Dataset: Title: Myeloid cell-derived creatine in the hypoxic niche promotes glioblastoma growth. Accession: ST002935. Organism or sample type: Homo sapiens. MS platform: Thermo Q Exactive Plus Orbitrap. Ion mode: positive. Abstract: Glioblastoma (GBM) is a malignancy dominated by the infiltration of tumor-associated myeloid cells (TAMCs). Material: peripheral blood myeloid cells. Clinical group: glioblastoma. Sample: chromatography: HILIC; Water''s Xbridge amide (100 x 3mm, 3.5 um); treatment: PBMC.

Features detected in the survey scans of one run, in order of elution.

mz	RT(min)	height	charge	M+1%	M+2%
134.1061	15.30	1.1e4	-	-	-
206.0553	15.34	3.6e4	-	-	-
189.1232	15.34	1.6e4	-	-	-
229.1989	15.34	1.4e4	-	-	-
200.1838	15.34	9.6e3	-	-	-
121.9744	15.37	4.2e4	-	-	-
338.1742	15.37	1.2e4	-	-	-
354.8108	15.37	1.2e4	-	-	-
370.7844	15.37	1.1e4	-	-	-
190.1074	15.37	1.1e4	-	-	-
352.8131	15.40	2.7e4	-	-	-
288.2537	15.40	1.9e4	-	-	-
147.9981	15.40	1.5e4	-	-	-
123.9714	15.40	1.0e4	-	-	-
146.9804	15.40	9.6e3	-	-	-
204.0868	15.40	9.2e3	-	-	-
523.9980	15.44	6.8e4	-	-	-
116.1070	15.44	5.2e4	-	-	-
153.0658	15.44	1.9e4	-	-	-
214.1801	15.44	1.7e4	-	-	-
721.5047	15.44	1.3e4	-	-	-
312.8269	15.44	1.3e4	-	-	-
91.0947	15.44	1.3e4	-	-	-
112.0757	15.44	1.3e4	-	-	-
238.8625	15.44	1.1e4	-	-	-
117.1135	15.47	2.1e5	-	-	-
186.9954	15.47	2.4e4	-	-	-
436.3184	15.47	1.4e4	-	-	-
458.3472	15.47	1.4e4	-	-	-
640.4617	15.47	1.4e4	-	-	-
202.9693	15.47	1.3e4	-	-	-
164.0818	15.47	1.3e4	-	-	-
433.2834	15.50	1.5e4	-	-	-
457.3036	15.50	1.2e4	-	-	-
286.2376	15.50	1.1e4	-	-	-
174.1489	15.54	1.5e4	-	-	-
373.9114	15.54	1.1e4	-	-	-
180.1130	15.54	9.8e3	-	-	-
170.0812	15.54	9.6e3	-	-	-
274.8552	15.54	9.6e3	-	-	-
